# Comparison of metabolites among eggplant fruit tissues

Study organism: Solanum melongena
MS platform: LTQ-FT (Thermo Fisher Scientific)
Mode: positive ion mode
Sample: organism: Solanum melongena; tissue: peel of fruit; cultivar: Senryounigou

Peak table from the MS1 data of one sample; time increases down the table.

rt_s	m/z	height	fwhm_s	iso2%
2301	478.325	1.0e3	16	-
2303	239.143	4.2e3	9	-
2303	955.580	2.5e3	12	-
2303	479.281	2.3e3	17	-
2303	580.297	2.1e3	19	-
2303	239.145	1.9e3	12	-
2303	378.047	1.2e3	86	-
2303	239.137	1.1e3	9	-
2306	379.038	3.3e3	20	-
2306	1124.710	2.0e3	63	-
2306	380.038	1.6e3	111	-
2306	610.259	1.5e3	75	-
2306	1119.602	8.4e2	33	-
2306	117.589	6.8e2	37	-
2308	1132.673	1.7e3	19	-
2310	378.016	2.0e3	10	-
2310	810.440	1.9e3	54	-
2310	810.460	1.4e3	16	-
2310	1120.695	1.3e3	44	-
2310	510.368	6.3e2	20	-
2310	189.015	5.8e2	19	-
2313	378.039	2.8e3	13	-
2313	376.019	2.0e3	45	-
2313	672.386	1.4e3	11	-
2316	1139.566	1.1e3	138	-
2316	610.247	6.6e2	16	-
2319	377.041	1.5e3	73	-
2321	602.338	1.6e3	29	-
2321	1102.626	1.0e3	29	-
2321	610.234	7.4e2	19	-
2324	1120.755	1.8e3	19	-
2327	583.325	2.7e3	37	-
2327	1118.774	2.2e3	24	-
2327	376.019	1.9e3	26	-
2327	618.362	1.5e3	32	-
2327	724.491	1.3e3	29	-
2327	1102.822	9.7e2	24	-
2327	716.523	9.2e2	19	-
2327	1139.524	5.9e2	22	-
2329	532.348	3.9e3	14	-
2329	601.335	2.8e3	37	-
2329	236.184	2.7e3	37	-
2329	1118.642	1.7e3	43	-
2329	1494.867	1.4e3	29	-
2329	609.320	6.7e2	22	-
2332	466.293	2.0e3	48	-
2332	378.016	2.0e3	22	-
2332	1102.537	9.6e2	92	-
2335	449.270	1.7e3	45	-
2335	810.349	1.3e3	55	-
2335	1133.833	8.6e2	18	-
2335	449.281	7.6e2	16	-
2335	236.177	5.1e2	21	-
2337	449.253	1.2e3	54	-
2337	1133.794	9.9e2	21	-
2337	688.501	8.0e2	26	-
2340	492.308	2.4e3	10	-
2340	811.920	2.4e3	18	-
2340	1125.683	2.2e3	218	-
2340	293.214	1.7e3	10	-
2340	700.491	1.6e3	71	-
2340	1101.790	1.4e3	26	-
2340	467.296	1.4e3	29	-
2340	293.205	1.3e3	18	-
2340	1124.512	1.0e3	40	-
2340	540.574	6.2e2	24	-
2343	1123.706	3.1e3	35	-
2343	1123.734	1.4e3	98	-
2343	449.239	1.3e3	24	-
2343	1132.830	6.5e2	21	-
2343	405.196	6.4e2	18	-
2343	405.448	6.3e2	21	-
2343	1119.559	5.7e2	21	-
2345	378.016	2.1e3	35	-
2345	744.489	1.9e3	18	-
2345	518.325	7.7e2	10	-
2345	117.589	7.1e2	40	-
2348	450.269	2.1e3	40	-
2348	382.029	1.1e3	37	-
2348	810.391	9.8e2	54	-
2348	449.277	7.4e2	32	-
2348	379.045	5.1e2	22	-
2350	707.465	2.3e3	150	-
2350	379.030	6.6e2	62	-
2353	1139.699	1.6e3	75	-
2353	701.494	8.1e2	19	-
2356	541.281	2.4e3	25	-
2356	609.267	1.5e3	25	-
2356	1123.775	1.4e3	27	-
2356	1123.762	1.2e3	68	-
2356	810.392	1.1e3	22	-
2356	391.287	7.2e2	27	-
2356	469.343	6.7e2	14	-
2356	235.168	4.3e2	21	-
2358	308.001	9.5e2	19	-
2358	1121.728	7.5e2	29	-
2358	811.441	6.6e2	38	-
2361	376.019	1.8e3	22	-
2361	1125.712	8.5e2	51	-
2361	610.310	7.5e2	49	-
2361	609.320	6.2e2	24	-
2364	1119.696	2.5e3	28	-
2364	740.523	1.6e3	95	-
2364	684.468	1.2e3	68	-
2367	469.354	3.6e3	113	-
2367	810.942	1.4e3	65	-
2367	1119.861	8.7e2	27	-
2367	687.464	5.9e2	39	-
2369	1102.618	1.3e3	103	-
2369	850.545	1.2e3	65	-
2369	756.536	9.2e2	22	-
2369	610.234	7.7e2	82	-
2369	378.054	6.7e2	25	-
2372	1124.818	7.3e2	35	-
2375	1118.775	2.4e3	169	34
2375	597.304	1.8e3	17	-
2375	712.500	1.3e3	76	-
2375	756.576	1.3e3	97	-
2375	614.330	1.2e3	14	-
2375	1132.789	8.0e2	28	-
2375	189.015	6.6e2	33	-
2375	1133.656	5.4e2	28	-
2378	726.508	2.3e3	112	-
2378	728.523	2.0e3	144	-
2378	378.016	2.0e3	31	-
2378	599.385	1.3e3	14	-
2378	1123.509	1.2e3	191	-
2378	811.374	1.1e3	50	-
2378	188.017	9.3e2	82	-
2378	117.589	7.6e2	41	-
2381	376.019	1.9e3	25	-
2381	708.468	1.8e3	55	-
2381	470.357	1.2e3	76	-
2381	518.324	1.2e3	22	-
2381	559.854	7.0e2	25	-
2384	1104.708	1.5e3	25	-
2384	1118.631	1.2e3	14	-
2384	1123.553	1.0e3	129	-
2384	236.179	7.9e2	25	-
2384	1123.823	7.8e2	33	-
2386	1123.708	2.5e3	19	-
2386	810.829	1.0e3	84	-
2386	609.320	6.5e2	30	-
2389	683.432	6.9e2	44	-
2389	1132.650	6.5e2	19	-
2392	551.853	1.7e3	39	-
2392	405.197	7.7e2	33	-
2392	685.447	5.5e2	27	-
2395	702.507	2.5e3	144	-
2395	610.298	9.0e2	49	-
2395	1004.619	8.2e2	16	-
2395	724.502	6.9e2	27	-
2395	811.387	6.9e2	14	-
2395	378.006	5.7e2	22	-
2397	541.281	2.2e3	27	-
2397	609.267	1.8e3	100	-
2397	554.346	1.7e3	53	-
2397	1139.700	1.3e3	22	-
2397	1119.607	9.0e2	30	-
2397	811.463	7.9e2	38	-
2397	811.444	7.2e2	25	-
2397	540.585	6.7e2	22	-
2397	1140.475	5.5e2	19	-
2400	710.484	2.6e3	129	-
2400	1101.830	9.1e2	36	-
2400	561.819	7.6e2	22	-
2400	469.363	6.7e2	36	-
2400	469.339	5.3e2	19	-
2400	1123.473	4.5e2	27	-
2403	700.490	1.4e3	33	-
2403	611.287	1.3e3	44	-
2403	1101.642	1.0e3	14	-
2403	540.625	6.9e2	63	-
2405	376.019	2.0e3	16	-
2405	391.284	1.8e3	30	-
2405	727.510	1.4e3	57	-
2405	704.523	1.3e3	54	-
2405	625.248	5.0e2	22	-
2408	551.352	2.5e3	142	-
2408	683.464	2.4e3	119	-
2408	541.282	1.9e3	43	-
2408	378.016	1.8e3	32	-
2408	760.513	1.3e3	87	-
2408	688.499	1.0e3	42	-
2411	711.496	3.3e3	148	-
2411	304.641	1.4e3	132	-
2411	810.395	1.0e3	45	-
2411	559.343	8.1e2	55	-
2411	810.304	4.6e2	22	-
2414	376.060	5.1e2	25	-
2416	376.019	1.8e3	16	-
2416	1120.754	1.4e3	27	-
2416	377.045	9.5e2	59	-
2416	1133.793	9.4e2	74	-
2416	1119.554	8.4e2	66	-
2416	540.958	8.2e2	46	-
2416	540.926	6.3e2	30	-
2419	687.496	3.4e3	135	-
2419	236.184	2.6e3	109	-
2419	235.173	1.6e3	65	-
2419	554.346	1.2e3	31	-
2419	810.483	4.8e2	22	-
2422	1102.790	1.2e3	65	-
2422	601.425	9.8e2	44	-
2422	701.511	9.3e2	54	-
2422	761.518	9.2e2	68	-
2422	683.419	7.0e2	32	-
2422	1123.814	6.9e2	27	-
2425	1132.832	8.9e2	84	-
2425	741.527	8.8e2	40	-
2425	379.029	6.2e2	86	-
2427	524.299	3.2e3	24	-
2427	507.279	1.8e3	19	-
2427	507.255	1.1e3	34	-
2427	1118.856	1.0e3	82	-
2427	1119.907	7.2e2	16	-
2427	380.016	5.7e2	46	-
2430	1124.712	2.2e3	26	-
2430	723.497	2.1e3	148	-
2430	701.494	1.5e3	16	-
2430	743.508	1.1e3	66	-
2430	382.029	1.1e3	45	-
2430	709.447	9.6e2	93	-
2430	1120.694	8.9e2	32	-
2430	1124.557	8.6e2	148	-
2430	687.464	7.9e2	16	-
2433	378.041	2.2e3	67	-
2433	551.854	1.8e3	27	-
2433	506.325	1.4e3	13	-
2433	700.490	1.0e3	17	-
2433	1120.782	9.5e2	21	-
2433	1132.788	9.3e2	56	-
2435	571.473	2.2e3	88	-
2435	686.484	2.2e3	145	-
2435	742.539	1.5e3	23	-
2435	703.510	1.2e3	118	-
2435	683.434	9.0e2	21	-
2435	1119.604	6.2e2	13	-
2438	376.019	1.8e3	65	-
2438	117.589	9.3e2	54	-
2438	469.345	6.0e2	16	-
2440	743.525	1.0e3	29	-
2440	756.594	9.3e2	37	-
2440	743.466	9.3e2	18	-
2443	540.592	7.6e2	58	-
2443	810.830	7.4e2	20	-
2447	1118.637	1.9e3	156	-
2447	1133.833	1.0e3	38	-
2449	260.155	3.3e3	15	-
2449	1119.691	2.9e3	41	-
2449	378.029	1.8e3	211	-
2451	377.041	2.7e3	25	-
2451	260.146	1.1e3	15	-
2453	173.442	3.0e3	15	-
2453	260.676	2.9e3	17	-
2453	454.314	2.8e3	19	-
2453	1139.614	2.5e3	41	-
2453	519.838	2.2e3	13	-
2453	609.243	1.8e3	17	-
2453	455.304	1.8e3	15	-
2453	260.148	1.7e3	17	-
2453	520.412	1.6e3	30	-
2453	376.048	1.5e3	181	-
2453	173.438	1.5e3	15	-
2453	1121.731	1.3e3	75	-
2453	227.140	1.3e3	10	-
2453	810.349	1.2e3	26	-
2455	973.501	3.4e3	13	-
2455	520.242	3.0e3	19	-
2455	173.446	2.9e3	15	-
2455	260.673	2.7e3	23	-
2455	1039.497	2.6e3	11	-
2455	260.152	2.6e3	17	-
2455	293.211	1.8e3	21	-
2455	1132.707	1.7e3	76	-
2455	520.225	1.5e3	15	-
2455	376.053	1.2e3	27	-
2455	1132.795	1.1e3	31	-
2457	974.605	3.7e3	15	-
2457	227.147	3.6e3	13	-
2457	1140.706	3.3e3	17	-
2457	173.448	2.7e3	15	-
2457	907.553	2.5e3	11	-
2457	173.440	2.4e3	19	-
2457	1139.740	2.2e3	72	-
2457	260.660	2.1e3	19	-
2457	227.150	1.8e3	15	-
2457	235.173	1.6e3	20	-
2457	1119.645	1.3e3	42	-
2457	454.238	1.1e3	21	-
2458	173.447	3.5e3	19	-
2458	519.820	3.1e3	13	-
2458	173.449	2.8e3	13	-
2458	1139.699	2.3e3	139	-
2458	173.439	2.1e3	15	-
2460	173.448	2.3e3	12	-
2460	379.032	1.2e3	34	-
2462	1262.822	2.6e3	16	-
2462	520.460	1.7e3	13	-
2462	1041.574	1.4e3	9	-
2464	1140.617	2.3e3	27	-
2464	1202.798	2.2e3	8	-
2466	757.558	3.6e3	278	-
2468	540.947	3.6e3	132	-
2468	1133.710	1.2e3	43	-
2468	1139.487	1.1e3	37	-
2470	743.508	1.6e3	111	-
2470	810.872	1.4e3	82	-
2470	610.259	1.1e3	24	-
2470	1118.596	1.1e3	21	-
2470	235.170	8.6e2	21	-
2472	810.961	1.1e3	17	-
2474	380.022	1.1e3	117	-
2477	712.499	1.5e3	83	-
2477	573.489	8.9e2	23	-
2479	707.465	1.9e3	247	-
2479	1120.692	7.9e2	19	-
2479	709.448	5.9e2	15	-
2482	609.267	1.4e3	23	-
2482	757.581	8.8e2	25	-
2482	810.850	7.0e2	37	-
2482	117.589	6.8e2	15	-
2482	378.012	6.7e2	22	-
2484	304.641	1.4e3	24	-
2484	554.346	1.1e3	18	-
2484	810.392	1.1e3	67	-
2484	188.017	9.0e2	13	-
2487	723.497	2.4e3	64	-
2487	638.439	1.4e3	26	-
2487	756.521	8.9e2	32	-
2487	308.001	8.6e2	48	-
2487	1124.783	6.8e2	46	-
2490	1123.594	1.1e3	51	-
2490	811.377	7.3e2	29	-
2493	709.481	4.1e3	175	-
2493	810.350	9.3e2	58	-
2493	685.448	7.4e2	27	-
2493	236.186	5.7e2	22	-
2495	593.514	1.7e3	98	-
2495	684.469	9.9e2	64	-
2498	601.425	1.6e3	43	-
2498	1104.706	1.5e3	33	-
2498	934.589	1.1e3	47	-
2498	602.429	1.1e3	41	-
2498	249.206	1.0e3	38	-
2498	810.327	8.6e2	52	-
2498	378.051	6.9e2	50	-
2498	236.180	5.6e2	35	-
2501	376.018	2.0e3	19	-
2501	703.510	1.2e3	55	-
2501	743.526	8.0e2	52	-
2501	1124.557	7.4e2	43	-
2501	683.433	7.2e2	48	-
2504	726.507	2.1e3	70	-
2504	760.512	2.0e3	43	-
2504	266.232	1.2e3	27	-
2504	1124.510	1.0e3	53	-
2504	1102.794	8.6e2	26	-
2504	376.053	8.3e2	111	-
2504	295.231	8.3e2	16	-
2504	295.222	6.8e2	11	-
2504	709.502	5.8e2	40	-
2506	934.646	3.5e3	66	-
2506	728.523	1.8e3	71	-
2506	740.523	1.7e3	62	-
2506	1140.618	1.4e3	27	-
2506	1494.889	1.2e3	16	-
2506	1125.654	8.5e2	14	-
2506	709.465	6.4e2	22	-
2506	610.234	5.5e2	24	-
2509	755.567	3.5e3	70	-
2509	702.507	2.5e3	64	-
2509	377.041	1.9e3	84	-
2509	700.491	1.7e3	51	-
2509	391.284	1.6e3	55	-
2509	304.637	8.5e2	118	-
2509	572.476	8.3e2	19	-
2509	559.343	6.9e2	25	-
2509	1133.793	6.8e2	32	-
2509	811.444	5.9e2	38	-
2512	687.496	3.3e3	259	-
2512	378.016	1.8e3	50	-
2512	704.522	1.4e3	90	-
2512	583.430	1.0e3	16	-
2512	540.928	5.9e2	14	-
2512	610.309	5.9e2	48	-
2514	1123.735	1.8e3	60	-
2514	609.266	1.7e3	37	-
2514	1123.782	8.5e2	24	-
2514	687.518	8.4e2	24	-
2514	188.017	7.3e2	37	-
2517	711.496	3.8e3	129	-
2517	469.354	2.4e3	82	-
2517	744.456	5.5e2	24	-
2517	756.537	5.3e2	21	-
2517	381.042	4.1e2	22	-
2522	378.041	2.4e3	50	-
2522	482.324	1.3e3	18	-
2522	433.243	9.6e2	10	-
2522	1133.666	7.8e2	26	-
